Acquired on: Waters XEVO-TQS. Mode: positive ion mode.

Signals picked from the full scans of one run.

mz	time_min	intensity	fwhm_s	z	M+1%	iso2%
686.499	2.04	2.6e7	9	-	-	-
734.376	2.08	2.7e7	8	-	-	-
612.313	2.09	2.5e7	15	-	-	-
362.666	2.13	3.0e7	21	-	-	-
240.394	2.15	2.6e7	9	-	-	-
240.138	2.23	2.7e7	16	-	-	-
694.692	2.25	3.3e7	169	-	-	-
408.693	2.25	2.7e7	21	-	-	-
535.885	2.27	2.7e7	8	-	-	-
694.756	2.28	2.9e7	27	-	-	-
535.949	2.28	2.8e7	65	-	-	-
240.202	2.28	2.7e7	19	-	-	-
240.074	2.32	2.8e7	29	-	-	-
686.371	2.40	2.9e7	7	-	-	-
715.878	2.44	3.5e7	109	-	-	-
715.814	2.46	3.2e7	110	-	-	-
536.077	2.46	2.7e7	71	-	-	-
832.882	2.49	2.6e7	10	-	-	-
833.010	2.53	2.6e7	8	-	-	-
832.818	2.55	3.0e7	16	-	-	-
694.884	2.55	2.6e7	8	-	-	-
612.313	2.55	2.5e7	13	-	-	-
515.850	2.57	2.8e7	11	-	-	-
716.070	2.59	3.2e7	98	-	-	-
536.013	2.61	2.9e7	65	-	-	-
831.602	2.63	2.5e7	7	-	-	-
716.134	2.72	3.1e7	49	-	-	-
716.198	2.72	2.5e7	15	-	-	-
240.202	2.74	2.7e7	9	-	-	-
408.693	2.74	2.7e7	16	-	-	-
686.371	2.76	2.7e7	24	-	-	-
694.948	2.78	2.7e7	10	-	-	-
715.494	2.80	3.6e7	117	-	-	-
585.109	2.80	2.7e7	9	-	-	-
459.775	2.80	2.5e7	17	-	-	-
737.257	2.84	2.8e7	23	-	-	-
736.553	2.86	2.8e7	24	-	-	-
612.313	2.86	2.5e7	10	-	-	-
832.818	2.89	2.6e7	14	-	-	-
240.138	2.91	2.8e7	10	-	-	-
686.435	2.91	2.6e7	13	-	-	-
832.178	2.95	2.9e7	55	-	-	-
715.622	3.03	3.5e7	106	-	-	-
832.690	3.05	2.7e7	14	-	-	-
694.884	3.07	2.8e7	19	-	-	-
535.885	3.08	2.8e7	43	-	-	-
585.109	3.10	2.8e7	10	-	-	-
362.666	3.22	2.9e7	50	-	-	-
716.198	3.26	2.5e7	9	-	-	-
694.756	3.27	3.3e7	54	-	-	-
585.173	3.27	2.9e7	9	-	-	-
832.242	3.35	2.7e7	11	-	-	-
832.498	3.35	2.7e7	11	-	-	-
585.045	3.35	2.4e7	10	-	-	-
535.757	3.37	2.8e7	6	-	-	-
832.818	3.37	2.5e7	8	-	-	-
240.138	3.41	2.8e7	17	-	-	-
832.690	3.41	2.7e7	9	-	-	-
832.306	3.47	2.6e7	10	-	-	-
832.882	3.52	2.7e7	34	-	-	-
585.109	3.54	2.8e7	10	-	-	-
409.461	3.62	3.3e7	98	-	-	-
694.820	3.64	2.8e7	8	-	-	-
831.602	3.64	2.7e7	11	-	-	-
535.565	3.66	3.7e7	16	-	-	-
240.394	3.66	2.7e7	13	-	-	-
832.242	3.66	2.7e7	11	-	-	-
536.013	3.67	4.6e7	85	-	-	-
535.949	3.67	4.6e7	73	-	-	-
535.757	3.67	4.4e7	35	-	-	-
536.077	3.67	4.4e7	56	-	-	-
536.205	3.67	4.2e7	38	-	-	-
536.269	3.67	3.7e7	21	-	-	-
334.692	3.67	3.3e7	120	-	-	-
686.371	3.67	3.1e7	47	-	-	-
240.266	3.67	3.0e7	31	-	-	-
240.330	3.67	3.0e7	39	-	-	-
536.397	3.67	2.9e7	9	-	-	-
362.666	3.67	2.9e7	21	-	-	-
240.074	3.67	2.9e7	42	-	-	-
303.644	3.69	5.7e7	300	-	-	-
734.312	3.69	3.4e7	121	-	-	-
612.441	3.69	2.8e7	11	-	-	-
536.141	3.71	4.6e7	48	-	-	-
535.629	3.71	4.4e7	25	-	-	-
535.693	3.71	4.2e7	34	-	-	-
612.377	3.71	3.3e7	16	-	-	-
240.138	3.71	2.9e7	11	-	-	-
686.435	3.71	2.8e7	13	-	-	-
535.885	3.73	4.9e7	58	-	-	-
736.680	3.73	4.6e7	6	-	-	-
736.745	3.73	4.5e7	6	-	-	-
535.821	3.73	4.3e7	58	-	-	-
737.129	3.73	4.2e7	7	-	-	-
737.193	3.73	4.1e7	6	-	-	-
609.433	3.73	4.1e7	66	-	-	-
736.617	3.73	3.8e7	6	-	-	-
612.313	3.73	3.7e7	47	-	-	-
736.553	3.73	3.6e7	5	-	-	-
536.333	3.73	3.5e7	13	-	-	-
459.775	3.73	3.0e7	14	-	-	-
240.202	3.75	2.9e7	42	-	-	-
515.850	3.77	2.8e7	30	-	-	-
716.326	3.85	6.2e7	39	-	-	-
716.518	3.85	4.0e7	6	-	-	-
714.470	3.86	1.3e8	42	-	-	-
715.366	3.86	1.3e8	40	-	-	-
714.406	3.86	1.0e8	42	-	-	-
715.558	3.86	1.0e8	40	-	-	-
715.814	3.86	1.0e8	40	-	-	-
715.686	3.86	9.7e7	40	-	-	-
715.878	3.86	9.5e7	40	-	-	-
716.006	3.86	9.3e7	40	-	-	-
716.134	3.86	8.5e7	41	-	-	-
716.198	3.86	7.9e7	40	-	-	-
716.390	3.86	4.6e7	37	-	-	-
716.582	3.86	3.1e7	5	-	-	-
715.238	3.88	1.3e8	45	-	-	-
715.302	3.88	1.3e8	41	-	-	-
715.430	3.88	1.2e8	40	-	-	-
715.494	3.88	1.1e8	40	-	-	-
715.622	3.88	9.9e7	40	-	-	-
715.942	3.88	9.7e7	40	-	-	-
715.750	3.88	9.6e7	41	-	-	-
716.070	3.88	9.4e7	40	-	-	-
716.262	3.88	7.0e7	40	-	-	-
714.342	3.88	6.0e7	41	-	-	-
716.454	3.88	4.1e7	35	-	-	-
760.171	4.11	3.2e7	75	-	-	-
487.685	4.25	3.0e7	11	-	-	-
832.178	4.28	3.2e7	58	-	-	-
694.756	4.28	3.2e7	113	-	-	-
737.961	4.30	4.8e7	22	-	-	-
736.553	4.32	5.5e7	43	-	-	-
737.321	4.32	5.2e7	42	-	-	-
738.025	4.32	5.1e7	24	-	-	-
737.705	4.32	5.0e7	25	-	-	-
737.513	4.32	4.9e7	31	-	-	-
737.833	4.32	4.9e7	29	-	-	-
737.769	4.32	4.9e7	33	-	-	-
738.153	4.32	4.8e7	22	-	-	-
737.449	4.32	4.8e7	32	-	-	-
737.385	4.32	4.7e7	32	-	-	-
737.577	4.32	4.5e7	23	-	-	-
738.217	4.32	4.4e7	15	-	-	-
736.488	4.32	4.1e7	30	-	-	-
738.281	4.32	3.9e7	14	-	-	-
738.345	4.32	3.3e7	10	-	-	-
737.641	4.34	4.7e7	24	-	-	-
694.884	4.34	3.3e7	21	-	-	-
760.171	4.34	3.2e7	336	-	-	-
712.550	4.36	3.9e7	63	-	-	-
694.820	4.36	3.2e7	9	-	-	-
759.339	4.36	2.9e7	121	-	-	-
737.257	4.38	5.5e7	53	-	-	-
737.897	4.38	4.7e7	26	-	-	-
738.089	4.38	4.7e7	24	-	-	-
334.692	4.40	3.0e7	40	-	-	-
694.820	4.47	2.8e7	19	-	-	-
832.946	4.49	3.0e7	41	-	-	-
536.077	4.51	2.7e7	17	-	-	-
609.433	4.55	3.0e7	39	-	-	-
734.312	4.57	3.3e7	43	-	-	-
760.235	4.57	2.7e7	14	-	-	-
487.685	4.61	2.8e7	17	-	-	-
831.602	4.63	2.6e7	15	-	-	-
240.074	4.65	2.8e7	7	-	-	-
408.693	4.82	2.9e7	18	-	-	-
536.141	4.82	2.7e7	16	-	-	-
686.371	4.85	3.1e7	21	-	-	-
240.266	4.85	3.0e7	16	-	-	-
240.138	4.85	2.6e7	8	-	-	-
736.553	4.87	2.9e7	21	-	-	-
536.077	4.87	2.8e7	22	-	-	-
612.313	4.89	2.8e7	21	-	-	-
535.821	4.91	2.7e7	8	-	-	-
832.242	4.97	2.7e7	23	-	-	-
831.602	5.01	2.6e7	19	-	-	-
536.013	5.06	2.8e7	62	-	-	-
694.820	5.08	2.7e7	14	-	-	-
832.690	5.10	2.7e7	13	-	-	-
760.235	5.10	2.7e7	15	-	-	-
535.757	5.12	2.6e7	10	-	-	-
334.692	5.14	3.3e7	10	-	-	-
409.461	5.16	3.0e7	53	-	-	-
832.562	5.16	2.5e7	10	-	-	-
716.134	5.22	3.1e7	233	-	-	-
535.885	5.22	2.7e7	29	-	-	-
240.074	5.25	2.7e7	16	-	-	-
694.820	5.27	2.8e7	17	-	-	-
694.884	5.29	2.5e7	13	-	-	-
536.205	5.31	2.7e7	10	-	-	-
240.010	5.35	2.7e7	13	-	-	-
240.202	5.35	2.6e7	26	-	-	-
240.138	5.35	2.6e7	18	-	-	-
609.433	5.37	3.1e7	31	-	-	-
612.313	5.41	2.9e7	10	-	-	-
536.141	5.45	2.8e7	14	-	-	-
832.754	5.45	2.7e7	16	-	-	-
409.461	5.46	2.9e7	7	-	-	-
